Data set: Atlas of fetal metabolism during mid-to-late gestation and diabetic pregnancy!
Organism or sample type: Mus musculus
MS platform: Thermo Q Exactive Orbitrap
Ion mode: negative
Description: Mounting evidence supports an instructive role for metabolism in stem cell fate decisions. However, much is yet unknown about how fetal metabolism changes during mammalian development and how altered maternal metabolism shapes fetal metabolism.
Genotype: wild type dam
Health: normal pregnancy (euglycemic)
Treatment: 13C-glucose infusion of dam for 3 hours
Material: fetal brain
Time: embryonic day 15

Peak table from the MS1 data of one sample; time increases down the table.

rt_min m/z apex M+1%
23.00 361.258 1.9e4 -
23.00 248.164 1.8e4 -
23.00 195.101 1.7e4 -
23.00 182.927 1.6e4 -
23.00 308.056 1.6e4 -
23.00 444.196 1.1e4 -
23.00 257.238 1.1e4 -
23.00 172.991 1.1e4 -
23.05 182.934 5.8e4 -
23.05 205.158 4.2e4 -
23.05 248.972 4.1e4 -
23.05 233.189 3.0e4 -
23.05 167.117 2.9e4 -
23.05 123.900 2.7e4 -
23.05 158.910 2.0e4 -
23.05 336.325 1.6e4 -
23.05 167.052 1.6e4 -
23.05 208.933 1.4e4 -
23.05 329.286 1.4e4 -
23.05 125.898 1.0e4 -
23.05 393.955 1.0e4 -
23.05 306.002 1.0e4 -
23.05 287.991 9.5e3 -
23.05 156.011 8.5e3 -
23.11 182.954 7.8e4 -
23.11 163.111 3.2e4 -
23.11 116.933 2.5e4 -
23.11 160.910 2.1e4 -
23.11 224.929 2.0e4 -
23.11 183.080 1.4e4 -
23.11 290.901 9.5e3 -
23.11 360.886 8.3e3 -
23.17 235.952 2.9e4 -
23.17 120.044 2.8e4 -
23.17 94.976 1.2e4 -
23.23 96.976 5.5e4 -
23.23 220.886 1.1e4 -
23.23 192.021 1.1e4 -
23.28 182.990 5.8e4 -
23.28 411.087 2.4e4 -
23.28 184.987 1.9e4 -
23.28 88.986 8.7e3 -
23.35 186.932 3.1e4 -
23.35 118.007 1.3e4 -
23.35 94.982 1.0e4 -
23.35 139.075 8.2e3 -
23.40 183.028 5.5e4 -
23.40 166.060 1.7e4 -
23.40 223.027 9.5e3 -
23.46 114.935 5.3e4 -
23.46 200.910 1.8e4 -
23.46 126.903 1.2e4 -
23.46 187.132 9.5e3 -
23.52 99.006 1.1e4 -
23.52 133.012 9.9e3 -
23.52 194.081 9.6e3 -
23.52 373.979 9.4e3 -
23.59 124.006 2.3e4 -
23.65 184.936 7.7e4 -
23.65 167.052 1.9e4 -
23.65 281.159 9.6e3 -
23.65 95.004 9.5e3 -
23.70 336.897 2.7e4 -
23.70 166.045 1.9e4 -
23.70 94.969 1.3e4 -
23.77 106.942 4.8e4 -
23.77 182.898 3.4e4 -
23.77 103.918 3.3e4 -
23.77 306.075 1.7e4 -
23.77 140.010 1.3e4 -
23.77 99.007 9.7e3 -
23.82 398.019 2.2e4 -
23.82 139.013 9.0e3 -
23.88 396.024 4.7e4 -
23.88 182.979 2.9e4 -
23.88 182.943 2.3e4 -
23.88 109.940 1.8e4 -
23.88 186.516 1.3e4 -
23.95 139.936 6.0e4 -
23.95 182.895 4.9e4 -
23.95 166.064 1.8e4 -
23.95 166.046 1.8e4 -
23.95 165.996 1.3e4 -
23.95 136.940 1.3e4 -
23.95 254.102 9.5e3 -
23.95 440.870 8.1e3 -
23.95 135.960 8.1e3 -
24.01 374.042 2.0e4 -
24.01 257.923 1.8e4 -
24.01 167.052 1.6e4 -
24.01 132.028 1.1e4 -
24.01 186.075 9.1e3 -
24.01 111.936 8.4e3 -
24.06 139.075 9.2e3 -
24.06 198.075 8.4e3 -
24.12 138.942 1.3e4 -
24.12 241.964 1.0e4 -
24.12 376.037 9.3e3 -
24.12 267.107 9.2e3 -
24.19 258.920 6.4e4 -
24.19 276.930 5.5e4 -
24.19 297.916 1.5e4 -
24.19 141.936 1.5e4 -
24.19 288.120 1.2e4 -
24.19 358.878 1.2e4 -
24.19 167.106 9.1e3 -
24.19 118.902 8.7e3 -
24.19 241.143 8.3e3 -
24.25 236.909 1.2e4 -
24.25 183.003 1.0e4 -
24.25 241.179 9.7e3 -
24.25 253.143 8.1e3 -
24.30 275.934 1.4e4 -
24.30 168.101 9.1e3 -
24.37 380.903 1.4e4 -
24.37 137.026 1.1e4 -
24.37 194.117 8.3e3 -
24.37 454.173 8.2e3 -
24.43 259.919 1.5e4 -
24.43 314.024 1.2e4 -
24.43 277.930 1.1e4 -
24.43 180.101 9.7e3 -
24.43 181.085 9.6e3 -
24.43 282.279 8.9e3 -
24.43 225.075 8.4e3 -
24.49 282.251 1.7e4 -
24.49 302.926 1.4e4 -
24.49 248.580 1.2e4 -
24.49 196.096 1.2e4 -
24.55 184.966 5.5e4 -
24.55 201.112 1.0e4 -
24.55 194.938 8.9e3 -
24.55 172.060 8.6e3 -
24.61 166.060 1.9e4 -
24.61 294.178 1.1e4 -
24.61 155.033 9.5e3 -
24.61 153.090 8.8e3 -
24.67 183.030 4.2e4 -
24.67 184.951 2.6e4 -
24.67 184.988 1.9e4 -
24.67 104.998 1.2e4 -
24.67 299.912 9.6e3 -
24.67 207.112 9.1e3 -
24.67 194.081 8.6e3 -
24.67 278.247 8.1e3 -
24.73 156.011 8.4e3 -
24.79 163.986 1.3e4 -
24.84 182.934 6.6e4 -
24.84 184.931 2.4e4 -
24.84 195.101 8.8e3 -
24.90 182.897 4.6e4 -
24.90 94.991 3.6e4 -
24.90 164.982 2.4e4 -
24.90 258.112 1.1e4 -
24.90 288.120 1.0e4 -
24.96 279.231 8.8e3 -
24.96 264.942 8.7e3 -
25.02 166.076 1.9e4 -
25.02 182.998 1.7e4 -
25.02 241.143 1.1e4 -
25.08 167.052 2.1e4 -
25.08 172.060 1.0e4 -
25.08 231.041 8.4e3 -
25.14 110.059 1.0e4 -
25.14 123.018 9.8e3 -
25.14 448.210 9.4e3 -
25.14 120.995 8.7e3 -
25.26 183.027 6.3e4 -
25.26 198.075 1.0e4 -
25.26 135.064 8.1e3 -
25.32 79.955 2.8e4 -
25.32 312.144 9.1e3 -
25.38 166.060 2.1e4 -
25.38 309.170 1.1e4 -
25.38 275.091 8.4e3 -
25.44 166.045 1.9e4 -
25.49 166.039 8.7e3 -
25.55 179.070 9.1e3 -
25.61 411.088 9.3e3 -
25.61 314.024 8.1e3 -
25.67 167.052 2.0e4 -
25.67 166.031 1.8e4 -
25.67 412.984 9.7e3 -
25.79 166.046 2.2e4 -
25.79 281.159 9.6e3 -
25.85 184.968 1.7e4 -
25.85 178.053 8.1e3 -
25.91 166.059 2.0e4 -
25.96 182.936 6.9e4 -
25.96 94.969 8.6e3 -
26.08 83.023 1.3e4 -
26.14 632.253 9.5e3 -
26.20 182.990 6.0e4 -
26.20 167.052 2.2e4 -
26.20 184.925 9.2e3 -
26.20 311.112 8.5e3 -
26.26 166.064 2.1e4 -
26.32 182.930 3.9e4 -
26.32 275.091 8.9e3 -
26.43 182.978 2.3e4 -
